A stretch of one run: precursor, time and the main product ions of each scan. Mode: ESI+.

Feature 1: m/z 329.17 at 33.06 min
| n | Ion m/z | I(rel) |
| ----- | ----- | ----- |
| 1 | 95.086 | 4 |
| 2 | 98.985 | 100 |
| 3 | 109.102 | 4 |
| 4 | 174.992 | 10 |
| 5 | 176.989 | 4 |
| 6 | 285.174 | 4 |
| 7 | 303.184 | 4 |
| 8 | 313.205 | 10 |
| 9 | 329.172 | 3 |

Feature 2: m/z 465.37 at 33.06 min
| n | Ion m/z | I(rel) |
| ----- | ----- | ----- |
| 1 | 129.053 | 8 |
| 2 | 133.086 | 7 |
| 3 | 171.138 | 6 |
| 4 | 255.231 | 8 |
| 5 | 313.205 | 6 |
| 6 | 360.028 | 9 |
| 7 | 361.026 | 7 |
| 8 | 376.288 | 19 |
| 9 | 385.293 | 35 |
| 10 | 386.296 | 10 |
| 11 | 394.299 | 100 |
| 12 | 395.303 | 23 |
| 13 | 407.323 | 7 |
| 14 | 465.371 | 67 |

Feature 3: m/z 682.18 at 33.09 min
| n | Ion m/z | I(rel) |
| ----- | ----- | ----- |
| 1 | 233.174 | 62 |
| 2 | 389.249 | 47 |
| 3 | 401.266 | 42 |
| 4 | 447.293 | 50 |
| 5 | 463.264 | 42 |
| 6 | 495.266 | 100 |
| 7 | 505.335 | 46 |
| 8 | 521.308 | 53 |
| 9 | 551.328 | 64 |
| 10 | 563.375 | 41 |
| 11 | 579.352 | 58 |
| 12 | 621.417 | 49 |
| 13 | 637.393 | 70 |
| 14 | 679.459 | 69 |

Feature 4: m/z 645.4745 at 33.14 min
| n | Ion m/z | I(rel) |
| ----- | ----- | ----- |
| 1 | 149.023 | 16 |
| 2 | 157.122 | 16 |
| 3 | 175.133 | 29 |
| 4 | 233.174 | 12 |
| 5 | 283.262 | 11 |
| 6 | 308.294 | 16 |
| 7 | 309.203 | 100 |
| 8 | 310.206 | 14 |
| 9 | 389.250 | 10 |
| 10 | 447.292 | 13 |
| 11 | 505.332 | 14 |
| 12 | 563.380 | 14 |
| 13 | 621.415 | 17 |
| 14 | 637.394 | 11 |

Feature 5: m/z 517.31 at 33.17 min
| n | Ion m/z | I(rel) |
| ----- | ----- | ----- |
| 1 | 194.106 | 34 |
| 2 | 223.127 | 60 |
| 3 | 252.148 | 70 |
| 4 | 281.169 | 33 |
| 5 | 299.061 | 100 |
| 6 | 310.190 | 36 |
| 7 | 313.204 | 38 |
| 8 | 319.194 | 32 |
| 9 | 348.216 | 50 |
| 10 | 357.208 | 64 |
| 11 | 377.237 | 59 |
| 12 | 406.259 | 29 |
| 13 | 459.285 | 32 |
| 14 | 505.335 | 31 |

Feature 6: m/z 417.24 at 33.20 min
| n | Ion m/z | I(rel) |
| ----- | ----- | ----- |
| 1 | 139.050 | 8 |
| 2 | 149.023 | 100 |
| 3 | 245.069 | 7 |
| 4 | 285.173 | 26 |
| 5 | 295.193 | 15 |
| 6 | 299.189 | 19 |
| 7 | 303.184 | 28 |
| 8 | 313.204 | 78 |
| 9 | 314.208 | 14 |
| 10 | 317.199 | 16 |
| 11 | 327.220 | 14 |
| 12 | 331.215 | 43 |
| 13 | 332.218 | 9 |
| 14 | 333.250 | 12 |

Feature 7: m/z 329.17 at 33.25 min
| n | Ion m/z | I(rel) |
| ----- | ----- | ----- |
| 1 | 95.086 | 5 |
| 2 | 98.985 | 100 |
| 3 | 109.101 | 4 |
| 4 | 174.992 | 10 |
| 5 | 176.989 | 4 |
| 6 | 285.173 | 4 |
| 7 | 303.184 | 3 |
| 8 | 313.204 | 10 |

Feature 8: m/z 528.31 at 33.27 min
| n | Ion m/z | I(rel) |
| ----- | ----- | ----- |
| 1 | 194.106 | 56 |
| 2 | 223.127 | 82 |
| 3 | 227.200 | 85 |
| 4 | 252.148 | 100 |
| 5 | 348.216 | 64 |
| 6 | 377.238 | 57 |
| 7 | 389.249 | 52 |
| 8 | 394.299 | 99 |
| 9 | 406.258 | 78 |
| 10 | 435.282 | 57 |
| 11 | 445.316 | 52 |
| 12 | 447.293 | 77 |
| 13 | 489.339 | 72 |
| 14 | 505.333 | 60 |

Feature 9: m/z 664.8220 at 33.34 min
| n | Ion m/z | I(rel) |
| ----- | ----- | ----- |
| 1 | 157.122 | 34 |
| 2 | 175.133 | 74 |
| 3 | 233.175 | 27 |
| 4 | 283.262 | 31 |
| 5 | 311.293 | 35 |
| 6 | 329.171 | 49 |
| 7 | 389.251 | 40 |
| 8 | 439.202 | 52 |
| 9 | 447.292 | 40 |
| 10 | 495.265 | 100 |
| 11 | 496.267 | 33 |
| 12 | 505.336 | 37 |
| 13 | 563.377 | 38 |
| 14 | 621.419 | 42 |

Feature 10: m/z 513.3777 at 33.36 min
| n | Ion m/z | I(rel) |
| ----- | ----- | ----- |
| 1 | 175.133 | 65 |
| 2 | 194.106 | 52 |
| 3 | 223.127 | 67 |
| 4 | 252.148 | 76 |
| 5 | 281.169 | 53 |
| 6 | 313.204 | 63 |
| 7 | 319.194 | 34 |
| 8 | 339.218 | 38 |
| 9 | 348.216 | 51 |
| 10 | 377.236 | 45 |
| 11 | 389.249 | 36 |
| 12 | 394.300 | 100 |
| 13 | 406.259 | 41 |
| 14 | 505.328 | 41 |

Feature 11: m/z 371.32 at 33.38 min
| n | Ion m/z | I(rel) |
| ----- | ----- | ----- |
| 1 | 111.044 | 15 |
| 2 | 129.055 | 21 |
| 3 | 268.263 | 29 |
| 4 | 268.977 | 12 |
| 5 | 285.009 | 100 |
| 6 | 285.173 | 9 |
| 7 | 286.010 | 28 |
| 8 | 287.007 | 18 |
| 9 | 299.061 | 8 |
| 10 | 303.184 | 7 |
| 11 | 313.204 | 30 |
| 12 | 331.214 | 13 |
| 13 | 343.080 | 11 |
| 14 | 355.069 | 21 |

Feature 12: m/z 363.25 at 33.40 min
| n | Ion m/z | I(rel) |
| ----- | ----- | ----- |
| 1 | 151.096 | 3 |
| 2 | 203.052 | 4 |
| 3 | 232.075 | 31 |
| 4 | 233.079 | 6 |
| 5 | 250.086 | 9 |
| 6 | 318.210 | 29 |
| 7 | 319.216 | 4 |
| 8 | 336.220 | 100 |
| 9 | 337.225 | 19 |
| 10 | 361.326 | 6 |
| 11 | 363.249 | 8 |

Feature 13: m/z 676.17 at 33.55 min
| n | Ion m/z | I(rel) |
| ----- | ----- | ----- |
| 1 | 233.175 | 14 |
| 2 | 303.304 | 57 |
| 3 | 321.315 | 57 |
| 4 | 322.318 | 15 |
| 5 | 338.341 | 100 |
| 6 | 339.251 | 32 |
| 7 | 339.344 | 29 |
| 8 | 340.356 | 22 |
| 9 | 360.322 | 16 |
| 10 | 430.236 | 13 |
| 11 | 483.187 | 40 |
| 12 | 505.334 | 14 |
| 13 | 563.376 | 14 |
| 14 | 621.416 | 14 |

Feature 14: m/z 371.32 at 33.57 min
| n | Ion m/z | I(rel) |
| ----- | ----- | ----- |
| 1 | 111.044 | 11 |
| 2 | 129.055 | 14 |
| 3 | 268.263 | 19 |
| 4 | 268.977 | 13 |
| 5 | 285.009 | 100 |
| 6 | 286.010 | 27 |
| 7 | 287.007 | 16 |
| 8 | 299.061 | 9 |
| 9 | 313.204 | 20 |
| 10 | 331.215 | 8 |
| 11 | 343.080 | 6 |
| 12 | 355.069 | 23 |
| 13 | 356.070 | 7 |
| 14 | 369.297 | 5 |

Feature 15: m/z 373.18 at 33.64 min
| n | Ion m/z | I(rel) |
| ----- | ----- | ----- |
| 1 | 111.044 | 10 |
| 2 | 129.055 | 15 |
| 3 | 268.263 | 20 |
| 4 | 268.978 | 13 |
| 5 | 285.009 | 100 |
| 6 | 285.173 | 11 |
| 7 | 286.010 | 32 |
| 8 | 287.007 | 24 |
| 9 | 303.183 | 9 |
| 10 | 313.205 | 23 |
| 11 | 331.214 | 13 |
| 12 | 343.080 | 11 |
| 13 | 355.070 | 18 |
| 14 | 356.070 | 8 |

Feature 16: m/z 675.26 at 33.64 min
| n | Ion m/z | I(rel) |
| ----- | ----- | ----- |
| 1 | 233.175 | 12 |
| 2 | 303.304 | 56 |
| 3 | 304.308 | 13 |
| 4 | 321.315 | 58 |
| 5 | 322.318 | 13 |
| 6 | 338.341 | 100 |
| 7 | 339.251 | 31 |
| 8 | 339.344 | 26 |
| 9 | 340.356 | 11 |
| 10 | 360.323 | 16 |
| 11 | 393.297 | 12 |
| 12 | 429.233 | 35 |
| 13 | 430.236 | 15 |
| 14 | 673.435 | 10 |

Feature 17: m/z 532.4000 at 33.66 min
| n | Ion m/z | I(rel) |
| ----- | ----- | ----- |
| 1 | 175.133 | 15 |
| 2 | 194.106 | 9 |
| 3 | 223.127 | 15 |
| 4 | 252.148 | 18 |
| 5 | 253.141 | 100 |
| 6 | 254.144 | 15 |
| 7 | 281.169 | 9 |
| 8 | 319.195 | 9 |
| 9 | 348.216 | 9 |
| 10 | 377.237 | 13 |
| 11 | 389.250 | 9 |
| 12 | 406.260 | 10 |
| 13 | 447.293 | 10 |
| 14 | 505.335 | 12 |

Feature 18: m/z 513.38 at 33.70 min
| n | Ion m/z | I(rel) |
| ----- | ----- | ----- |
| 1 | 175.133 | 43 |
| 2 | 223.128 | 24 |
| 3 | 252.149 | 24 |
| 4 | 256.264 | 100 |
| 5 | 257.268 | 24 |
| 6 | 313.205 | 75 |
| 7 | 376.288 | 41 |
| 8 | 394.301 | 81 |
| 9 | 395.304 | 25 |
| 10 | 407.320 | 51 |
| 11 | 410.271 | 23 |
| 12 | 422.294 | 28 |
| 13 | 505.328 | 24 |
| 14 | 511.335 | 26 |

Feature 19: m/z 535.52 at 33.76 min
| n | Ion m/z | I(rel) |
| ----- | ----- | ----- |
| 1 | 175.133 | 5 |
| 2 | 184.073 | 6 |
| 3 | 223.127 | 4 |
| 4 | 245.226 | 6 |
| 5 | 252.148 | 5 |
| 6 | 253.141 | 5 |
| 7 | 256.263 | 100 |
| 8 | 257.267 | 19 |
| 9 | 263.237 | 9 |
| 10 | 282.279 | 10 |
| 11 | 299.062 | 14 |
| 12 | 313.204 | 6 |
| 13 | 457.350 | 6 |
| 14 | 505.335 | 5 |

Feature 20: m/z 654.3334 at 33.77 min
| n | Ion m/z | I(rel) |
| ----- | ----- | ----- |
| 1 | 57.034 | 21 |
| 2 | 57.071 | 39 |
| 3 | 59.050 | 100 |
| 4 | 87.045 | 26 |
| 5 | 89.060 | 32 |
| 6 | 147.117 | 20 |
| 7 | 309.278 | 42 |
| 8 | 337.023 | 67 |
| 9 | 393.086 | 54 |
| 10 | 469.117 | 27 |
| 11 | 525.180 | 73 |
| 12 | 526.184 | 24 |
| 13 | 581.243 | 54 |
| 14 | 582.246 | 21 |

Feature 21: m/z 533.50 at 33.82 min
| n | Ion m/z | I(rel) |
| ----- | ----- | ----- |
| 1 | 245.226 | 6 |
| 2 | 253.141 | 14 |
| 3 | 256.263 | 100 |
| 4 | 263.237 | 11 |
| 5 | 278.245 | 10 |

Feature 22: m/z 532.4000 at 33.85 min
| n | Ion m/z | I(rel) |
| ----- | ----- | ----- |
| 1 | 157.122 | 6 |
| 2 | 175.133 | 13 |
| 3 | 211.094 | 5 |
| 4 | 223.127 | 6 |
| 5 | 253.141 | 93 |
| 6 | 254.144 | 15 |
| 7 | 256.263 | 11 |
| 8 | 278.245 | 100 |
| 9 | 279.249 | 14 |
| 10 | 313.203 | 7 |
| 11 | 348.216 | 5 |
| 12 | 447.293 | 6 |
| 13 | 505.333 | 7 |
| 14 | 515.245 | 7 |

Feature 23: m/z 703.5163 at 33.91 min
| n | Ion m/z | I(rel) |
| ----- | ----- | ----- |
| 1 | 157.122 | 47 |
| 2 | 169.026 | 25 |
| 3 | 175.133 | 100 |
| 4 | 233.174 | 39 |
| 5 | 256.263 | 31 |
| 6 | 313.202 | 30 |
| 7 | 389.250 | 33 |
| 8 | 447.292 | 52 |
| 9 | 505.336 | 42 |
| 10 | 521.308 | 24 |
| 11 | 563.377 | 43 |
| 12 | 621.416 | 56 |
| 13 | 637.394 | 28 |
| 14 | 679.458 | 55 |

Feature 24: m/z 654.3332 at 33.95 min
| n | Ion m/z | I(rel) |
| ----- | ----- | ----- |
| 1 | 57.034 | 18 |
| 2 | 57.071 | 28 |
| 3 | 59.050 | 100 |
| 4 | 87.045 | 20 |
| 5 | 89.060 | 31 |
| 6 | 147.117 | 16 |
| 7 | 256.263 | 22 |
| 8 | 283.263 | 16 |
| 9 | 309.279 | 39 |
| 10 | 337.023 | 45 |
| 11 | 393.086 | 34 |
| 12 | 469.117 | 18 |
| 13 | 525.180 | 47 |
| 14 | 581.242 | 32 |

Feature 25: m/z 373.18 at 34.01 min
| n | Ion m/z | I(rel) |
| ----- | ----- | ----- |
| 1 | 111.044 | 10 |
| 2 | 129.055 | 14 |
| 3 | 256.263 | 17 |
| 4 | 268.263 | 17 |
| 5 | 268.977 | 14 |
| 6 | 285.009 | 100 |
| 7 | 286.010 | 34 |
| 8 | 287.007 | 26 |
| 9 | 299.061 | 10 |
| 10 | 303.184 | 8 |
| 11 | 313.204 | 19 |
| 12 | 331.215 | 9 |
| 13 | 355.069 | 17 |
| 14 | 356.070 | 9 |

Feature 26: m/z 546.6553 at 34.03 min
| n | Ion m/z | I(rel) |
| ----- | ----- | ----- |
| 1 | 175.133 | 94 |
| 2 | 210.185 | 75 |
| 3 | 223.127 | 65 |
| 4 | 233.174 | 50 |
| 5 | 252.148 | 66 |
| 6 | 256.263 | 100 |
| 7 | 293.176 | 67 |
| 8 | 305.138 | 78 |
| 9 | 311.189 | 88 |
| 10 | 313.204 | 61 |
| 11 | 348.216 | 46 |
| 12 | 377.237 | 43 |
| 13 | 447.293 | 54 |
| 14 | 505.335 | 73 |

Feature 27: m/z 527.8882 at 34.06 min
| n | Ion m/z | I(rel) |
| ----- | ----- | ----- |
| 1 | 175.133 | 46 |
| 2 | 223.127 | 20 |
| 3 | 227.200 | 40 |
| 4 | 233.174 | 18 |
| 5 | 252.148 | 22 |
| 6 | 256.263 | 100 |
| 7 | 257.267 | 21 |
| 8 | 283.263 | 18 |
| 9 | 313.203 | 23 |
| 10 | 394.300 | 37 |
| 11 | 447.295 | 21 |
| 12 | 505.334 | 19 |
| 13 | 525.853 | 23 |
| 14 | 526.289 | 24 |

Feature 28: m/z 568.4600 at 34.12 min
| n | Ion m/z | I(rel) |
| ----- | ----- | ----- |
| 1 | 175.133 | 7 |
| 2 | 227.200 | 14 |
| 3 | 256.263 | 15 |
| 4 | 283.262 | 23 |
| 5 | 284.266 | 6 |
| 6 | 313.204 | 5 |
| 7 | 340.321 | 100 |
| 8 | 341.324 | 27 |
| 9 | 366.336 | 5 |
| 10 | 447.292 | 5 |
| 11 | 489.318 | 10 |
| 12 | 505.335 | 5 |
| 13 | 563.377 | 6 |
| 14 | 568.458 | 8 |

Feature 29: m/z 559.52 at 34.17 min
| n | Ion m/z | I(rel) |
| ----- | ----- | ----- |
| 1 | 175.132 | 33 |
| 2 | 223.127 | 26 |
| 3 | 245.226 | 48 |
| 4 | 247.242 | 25 |
| 5 | 252.148 | 28 |
| 6 | 256.263 | 38 |
| 7 | 263.237 | 81 |
| 8 | 278.245 | 50 |
| 9 | 282.279 | 49 |
| 10 | 302.245 | 87 |
| 11 | 303.249 | 26 |
| 12 | 304.261 | 100 |
| 13 | 348.216 | 24 |
| 14 | 505.334 | 24 |

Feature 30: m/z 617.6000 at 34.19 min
| n | Ion m/z | I(rel) |
| ----- | ----- | ----- |
| 1 | 177.164 | 15 |
| 2 | 191.179 | 13 |
| 3 | 239.106 | 23 |
| 4 | 245.226 | 24 |
| 5 | 247.242 | 36 |
| 6 | 256.263 | 13 |
| 7 | 263.237 | 35 |
| 8 | 265.252 | 29 |
| 9 | 282.279 | 67 |
| 10 | 303.304 | 58 |
| 11 | 321.315 | 56 |
| 12 | 338.341 | 100 |
| 13 | 360.323 | 32 |
| 14 | 361.328 | 13 |

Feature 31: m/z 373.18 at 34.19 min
| n | Ion m/z | I(rel) |
| ----- | ----- | ----- |
| 1 | 111.044 | 10 |
| 2 | 129.055 | 11 |
| 3 | 256.263 | 8 |
| 4 | 268.263 | 17 |
| 5 | 268.978 | 13 |
| 6 | 285.009 | 100 |
| 7 | 285.173 | 22 |
| 8 | 286.010 | 35 |
| 9 | 287.007 | 27 |
| 10 | 299.062 | 9 |
| 11 | 303.184 | 18 |
| 12 | 313.204 | 16 |
| 13 | 355.070 | 17 |
| 14 | 356.070 | 9 |

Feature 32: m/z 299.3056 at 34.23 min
| n | Ion m/z | I(rel) |
| ----- | ----- | ----- |
| 1 | 57.071 | 61 |
| 2 | 69.071 | 94 |
| 3 | 71.086 | 47 |
| 4 | 81.070 | 71 |
| 5 | 83.086 | 100 |
| 6 | 85.102 | 30 |
| 7 | 95.086 | 85 |
| 8 | 97.102 | 87 |
| 9 | 100.076 | 31 |
| 10 | 107.086 | 29 |
| 11 | 109.101 | 56 |
| 12 | 111.117 | 41 |
| 13 | 121.101 | 43 |
| 14 | 135.117 | 47 |

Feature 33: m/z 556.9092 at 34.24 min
| n | Ion m/z | I(rel) |
| ----- | ----- | ----- |
| 1 | 175.132 | 15 |
| 2 | 223.127 | 11 |
| 3 | 245.226 | 14 |
| 4 | 252.148 | 11 |
| 5 | 256.263 | 14 |
| 6 | 263.237 | 20 |
| 7 | 278.245 | 33 |
| 8 | 302.245 | 64 |
| 9 | 303.248 | 14 |
| 10 | 304.261 | 100 |
| 11 | 357.067 | 10 |
| 12 | 377.237 | 10 |
| 13 | 447.293 | 11 |
| 14 | 505.333 | 12 |

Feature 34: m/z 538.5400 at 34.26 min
| n | Ion m/z | I(rel) |
| ----- | ----- | ----- |
| 1 | 227.200 | 5 |
| 2 | 247.242 | 6 |
| 3 | 256.263 | 100 |
| 4 | 257.266 | 24 |
| 5 | 265.252 | 4 |
| 6 | 282.279 | 10 |
| 7 | 283.261 | 11 |

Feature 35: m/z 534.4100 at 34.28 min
| n | Ion m/z | I(rel) |
| ----- | ----- | ----- |
| 1 | 211.094 | 5 |
| 2 | 245.226 | 5 |
| 3 | 253.141 | 100 |
| 4 | 254.144 | 16 |
| 5 | 256.263 | 87 |
| 6 | 257.266 | 13 |
| 7 | 263.237 | 7 |
| 8 | 299.061 | 5 |

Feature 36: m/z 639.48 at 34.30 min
| n | Ion m/z | I(rel) |
| ----- | ----- | ----- |
| 1 | 245.078 | 14 |
| 2 | 283.262 | 15 |
| 3 | 302.245 | 19 |
| 4 | 304.261 | 36 |
| 5 | 311.293 | 4 |
| 6 | 313.203 | 5 |
| 7 | 338.236 | 7 |
| 8 | 357.203 | 100 |
| 9 | 358.206 | 29 |
| 10 | 359.209 | 4 |
| 11 | 360.323 | 43 |
| 12 | 525.180 | 6 |
| 13 | 581.243 | 6 |
| 14 | 637.384 | 5 |

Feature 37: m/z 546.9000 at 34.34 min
| n | Ion m/z | I(rel) |
| ----- | ----- | ----- |
| 1 | 175.133 | 40 |
| 2 | 210.185 | 48 |
| 3 | 266.173 | 100 |
| 4 | 285.173 | 100 |
| 5 | 303.184 | 86 |
| 6 | 305.138 | 51 |
| 7 | 311.189 | 25 |
| 8 | 313.204 | 37 |
| 9 | 336.221 | 39 |
| 10 | 338.236 | 100 |
| 11 | 447.292 | 22 |
| 12 | 505.333 | 26 |
| 13 | 544.388 | 33 |
| 14 | 545.371 | 71 |

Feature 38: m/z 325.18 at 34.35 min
| n | Ion m/z | I(rel) |
| ----- | ----- | ----- |
| 1 | 95.086 | 4 |
| 2 | 98.985 | 100 |
| 3 | 109.101 | 3 |
| 4 | 131.002 | 9 |
| 5 | 149.012 | 10 |
| 6 | 174.992 | 16 |
| 7 | 285.173 | 5 |
| 8 | 303.184 | 5 |
| 9 | 313.205 | 4 |

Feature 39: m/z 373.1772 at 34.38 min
| n | Ion m/z | I(rel) |
| ----- | ----- | ----- |
| 1 | 73.048 | 100 |
| 2 | 74.047 | 6 |
| 3 | 75.044 | 5 |
| 4 | 91.058 | 62 |
| 5 | 129.055 | 6 |
| 6 | 268.263 | 7 |
| 7 | 268.977 | 9 |
| 8 | 285.009 | 56 |
| 9 | 286.010 | 18 |
| 10 | 287.007 | 14 |
| 11 | 299.061 | 9 |
| 12 | 303.184 | 5 |
| 13 | 313.204 | 6 |
| 14 | 343.081 | 5 |

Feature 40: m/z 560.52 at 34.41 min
| n | Ion m/z | I(rel) |
| ----- | ----- | ----- |
| 1 | 161.132 | 22 |
| 2 | 163.148 | 35 |
| 3 | 165.164 | 16 |
| 4 | 175.133 | 16 |
| 5 | 175.148 | 23 |
| 6 | 177.164 | 16 |
| 7 | 245.226 | 69 |
| 8 | 247.242 | 64 |
| 9 | 263.237 | 91 |
| 10 | 265.252 | 54 |
| 11 | 280.263 | 20 |
| 12 | 282.279 | 100 |
| 13 | 283.282 | 17 |
| 14 | 304.261 | 60 |

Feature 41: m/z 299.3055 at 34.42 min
| n | Ion m/z | I(rel) |
| ----- | ----- | ----- |
| 1 | 57.071 | 46 |
| 2 | 69.071 | 87 |
| 3 | 71.086 | 39 |
| 4 | 81.070 | 57 |
| 5 | 83.086 | 100 |
| 6 | 95.086 | 65 |
| 7 | 97.102 | 93 |
| 8 | 100.076 | 33 |
| 9 | 109.102 | 42 |
| 10 | 111.117 | 41 |
| 11 | 114.092 | 32 |
| 12 | 121.101 | 40 |
| 13 | 135.117 | 45 |
| 14 | 149.133 | 29 |

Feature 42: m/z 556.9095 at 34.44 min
| n | Ion m/z | I(rel) |
| ----- | ----- | ----- |
| 1 | 175.133 | 50 |
| 2 | 223.064 | 72 |
| 3 | 224.064 | 32 |
| 4 | 225.042 | 42 |
| 5 | 285.009 | 90 |
| 6 | 286.010 | 49 |
| 7 | 287.007 | 41 |
| 8 | 299.061 | 58 |
| 9 | 301.253 | 34 |
| 10 | 302.245 | 63 |
| 11 | 304.260 | 48 |
| 12 | 355.069 | 100 |
| 13 | 356.070 | 96 |
| 14 | 357.067 | 79 |

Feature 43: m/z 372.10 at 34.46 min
| n | Ion m/z | I(rel) |
| ----- | ----- | ----- |
| 1 | 111.044 | 9 |
| 2 | 129.055 | 12 |
| 3 | 268.263 | 15 |
| 4 | 268.977 | 11 |
| 5 | 285.009 | 100 |
| 6 | 285.173 | 6 |
| 7 | 286.010 | 28 |
| 8 | 287.007 | 18 |
| 9 | 299.061 | 9 |
| 10 | 303.184 | 6 |
| 11 | 313.204 | 13 |
| 12 | 331.215 | 6 |
| 13 | 355.069 | 17 |
| 14 | 356.070 | 7 |

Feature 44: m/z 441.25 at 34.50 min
| n | Ion m/z | I(rel) |
| ----- | ----- | ----- |
| 1 | 300.245 | 22 |
| 2 | 300.746 | 8 |
| 3 | 301.252 | 100 |
| 4 | 301.754 | 40 |
| 5 | 302.256 | 8 |
| 6 | 335.190 | 7 |
| 7 | 338.237 | 17 |
| 8 | 339.215 | 7 |
| 9 | 341.236 | 7 |
| 10 | 353.204 | 8 |
| 11 | 354.209 | 70 |
| 12 | 355.212 | 18 |
| 13 | 366.231 | 8 |
| 14 | 382.204 | 18 |

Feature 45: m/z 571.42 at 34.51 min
| n | Ion m/z | I(rel) |
| ----- | ----- | ----- |
| 1 | 161.060 | 29 |
| 2 | 175.133 | 49 |
| 3 | 227.200 | 25 |
| 4 | 233.174 | 26 |
| 5 | 252.148 | 26 |
| 6 | 291.192 | 45 |
| 7 | 301.252 | 100 |
| 8 | 301.754 | 50 |
| 9 | 348.216 | 25 |
| 10 | 389.250 | 25 |
| 11 | 447.293 | 34 |
| 12 | 505.335 | 35 |
| 13 | 563.377 | 43 |
| 14 | 569.402 | 46 |

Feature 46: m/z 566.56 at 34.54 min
| n | Ion m/z | I(rel) |
| ----- | ----- | ----- |
| 1 | 157.086 | 8 |
| 2 | 163.148 | 20 |
| 3 | 164.152 | 13 |
| 4 | 177.164 | 17 |
| 5 | 191.179 | 11 |
| 6 | 247.242 | 65 |
| 7 | 248.245 | 65 |
| 8 | 249.248 | 9 |
| 9 | 265.252 | 46 |
| 10 | 266.256 | 51 |
| 11 | 282.279 | 100 |
| 12 | 283.283 | 94 |
| 13 | 284.287 | 18 |
| 14 | 309.278 | 12 |

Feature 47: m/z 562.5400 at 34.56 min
| n | Ion m/z | I(rel) |
| ----- | ----- | ----- |
| 1 | 156.138 | 5 |
| 2 | 163.148 | 16 |
| 3 | 165.164 | 5 |
| 4 | 167.143 | 4 |
| 5 | 170.154 | 6 |
| 6 | 177.164 | 11 |
| 7 | 191.179 | 8 |
| 8 | 212.200 | 4 |
| 9 | 247.242 | 58 |
| 10 | 248.245 | 9 |
| 11 | 265.252 | 54 |
| 12 | 266.256 | 7 |
| 13 | 282.279 | 100 |
| 14 | 283.282 | 17 |

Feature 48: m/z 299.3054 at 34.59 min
| n | Ion m/z | I(rel) |
| ----- | ----- | ----- |
| 1 | 57.071 | 47 |
| 2 | 69.071 | 94 |
| 3 | 71.086 | 40 |
| 4 | 81.071 | 56 |
| 5 | 83.086 | 100 |
| 6 | 95.086 | 67 |
| 7 | 97.102 | 99 |
| 8 | 100.076 | 36 |
| 9 | 109.102 | 42 |
| 10 | 111.117 | 46 |
| 11 | 114.092 | 36 |
| 12 | 121.101 | 40 |
| 13 | 135.117 | 50 |
| 14 | 149.133 | 32 |

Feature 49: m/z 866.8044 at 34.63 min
| n | Ion m/z | I(rel) |
| ----- | ----- | ----- |
| 1 | 301.252 | 59 |
| 2 | 301.754 | 47 |
| 3 | 302.254 | 15 |
| 4 | 303.249 | 7 |
| 5 | 303.751 | 3 |
| 6 | 304.261 | 100 |
| 7 | 305.264 | 21 |

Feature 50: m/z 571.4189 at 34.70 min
| n | Ion m/z | I(rel) |
| ----- | ----- | ----- |
| 1 | 161.060 | 13 |
| 2 | 175.133 | 21 |
| 3 | 227.200 | 12 |
| 4 | 233.174 | 10 |
| 5 | 282.279 | 9 |
| 6 | 291.192 | 20 |
| 7 | 301.252 | 100 |
| 8 | 301.754 | 48 |
| 9 | 302.255 | 12 |
| 10 | 338.236 | 9 |
| 11 | 447.292 | 10 |
| 12 | 505.335 | 9 |
| 13 | 563.376 | 11 |
| 14 | 569.399 | 30 |

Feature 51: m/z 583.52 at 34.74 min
| n | Ion m/z | I(rel) |
| ----- | ----- | ----- |
| 1 | 301.252 | 18 |
| 2 | 301.754 | 8 |
| 3 | 302.245 | 11 |
| 4 | 304.261 | 100 |

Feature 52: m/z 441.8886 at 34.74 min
| n | Ion m/z | I(rel) |
| ----- | ----- | ----- |
| 1 | 71.086 | 4 |
| 2 | 81.071 | 4 |
| 3 | 89.060 | 5 |
| 4 | 95.086 | 4 |
| 5 | 170.123 | 4 |
| 6 | 179.129 | 6 |
| 7 | 300.245 | 6 |
| 8 | 301.252 | 100 |
| 9 | 301.754 | 43 |
| 10 | 302.255 | 9 |
| 11 | 338.236 | 11 |
| 12 | 354.209 | 34 |
| 13 | 355.211 | 9 |
| 14 | 382.204 | 5 |

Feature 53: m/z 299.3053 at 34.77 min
| n | Ion m/z | I(rel) |
| ----- | ----- | ----- |
| 1 | 57.071 | 51 |
| 2 | 69.071 | 94 |
| 3 | 71.086 | 42 |
| 4 | 81.070 | 52 |
| 5 | 83.086 | 100 |
| 6 | 95.086 | 62 |
| 7 | 97.102 | 99 |
| 8 | 100.076 | 34 |
| 9 | 109.102 | 38 |
| 10 | 111.117 | 46 |
| 11 | 114.092 | 36 |
| 12 | 121.101 | 41 |
| 13 | 135.117 | 49 |
| 14 | 149.132 | 32 |

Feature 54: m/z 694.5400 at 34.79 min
| n | Ion m/z | I(rel) |
| ----- | ----- | ----- |
| 1 | 301.141 | 21 |
| 2 | 301.252 | 9 |
| 3 | 309.279 | 12 |
| 4 | 311.294 | 12 |
| 5 | 313.204 | 8 |
| 6 | 335.191 | 5 |
| 7 | 338.237 | 11 |
| 8 | 339.245 | 6 |
| 9 | 396.420 | 13 |
| 10 | 411.255 | 4 |
| 11 | 413.266 | 100 |
| 12 | 414.269 | 30 |
| 13 | 415.278 | 4 |
| 14 | 692.441 | 8 |

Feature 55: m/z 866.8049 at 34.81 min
| n | Ion m/z | I(rel) |
| ----- | ----- | ----- |
| 1 | 301.252 | 21 |
| 2 | 301.754 | 16 |
| 3 | 302.248 | 7 |
| 4 | 303.248 | 3 |
| 5 | 304.261 | 100 |
| 6 | 305.264 | 20 |

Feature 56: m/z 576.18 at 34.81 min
| n | Ion m/z | I(rel) |
| ----- | ----- | ----- |
| 1 | 175.133 | 56 |
| 2 | 233.174 | 29 |
| 3 | 293.178 | 42 |
| 4 | 295.193 | 22 |
| 5 | 301.252 | 46 |
| 6 | 311.189 | 75 |
| 7 | 313.204 | 100 |
| 8 | 313.236 | 46 |
| 9 | 331.214 | 34 |
| 10 | 338.236 | 37 |
| 11 | 389.251 | 21 |
| 12 | 447.292 | 28 |
| 13 | 505.334 | 32 |
| 14 | 563.377 | 40 |

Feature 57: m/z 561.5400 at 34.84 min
| n | Ion m/z | I(rel) |
| ----- | ----- | ----- |
| 1 | 156.138 | 5 |
| 2 | 163.148 | 14 |
| 3 | 165.164 | 5 |
| 4 | 170.154 | 4 |
| 5 | 177.164 | 8 |
| 6 | 184.169 | 4 |
| 7 | 191.179 | 7 |
| 8 | 198.185 | 4 |
| 9 | 205.195 | 4 |
| 10 | 245.226 | 3 |
| 11 | 247.242 | 59 |
| 12 | 263.236 | 4 |
| 13 | 265.252 | 46 |
| 14 | 282.279 | 100 |

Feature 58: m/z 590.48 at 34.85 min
| n | Ion m/z | I(rel) |
| ----- | ----- | ----- |
| 1 | 175.133 | 13 |
| 2 | 233.175 | 8 |
| 3 | 252.148 | 7 |
| 4 | 253.141 | 11 |
| 5 | 282.279 | 7 |
| 6 | 309.204 | 100 |
| 7 | 309.240 | 8 |
| 8 | 310.208 | 18 |
| 9 | 339.207 | 10 |
| 10 | 353.211 | 8 |
| 11 | 354.209 | 13 |
| 12 | 447.293 | 9 |
| 13 | 505.335 | 9 |
| 14 | 563.376 | 11 |

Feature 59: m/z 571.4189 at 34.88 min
| n | Ion m/z | I(rel) |
| ----- | ----- | ----- |
| 1 | 161.060 | 30 |
| 2 | 175.133 | 64 |
| 3 | 179.070 | 16 |
| 4 | 227.200 | 23 |
| 5 | 233.175 | 28 |
| 6 | 291.191 | 34 |
| 7 | 301.252 | 100 |
| 8 | 301.754 | 50 |
| 9 | 311.191 | 15 |
| 10 | 313.203 | 20 |
| 11 | 447.293 | 19 |
| 12 | 505.334 | 15 |
| 13 | 563.376 | 19 |
| 14 | 569.400 | 21 |

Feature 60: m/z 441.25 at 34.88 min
| n | Ion m/z | I(rel) |
| ----- | ----- | ----- |
| 1 | 133.086 | 6 |
| 2 | 300.244 | 15 |
| 3 | 300.746 | 7 |
| 4 | 301.252 | 100 |
| 5 | 301.754 | 43 |
| 6 | 302.255 | 8 |
| 7 | 335.189 | 5 |
| 8 | 338.236 | 14 |
| 9 | 353.208 | 6 |
| 10 | 354.209 | 64 |
| 11 | 355.212 | 17 |
| 12 | 366.232 | 8 |
| 13 | 382.203 | 22 |
| 14 | 383.206 | 7 |

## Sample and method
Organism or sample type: Theonella swinhoei
Instrument: Q Exactive
Preparation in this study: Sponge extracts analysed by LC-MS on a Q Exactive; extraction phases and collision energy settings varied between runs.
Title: Theonella swinhoei (white chemotype)
MassIVE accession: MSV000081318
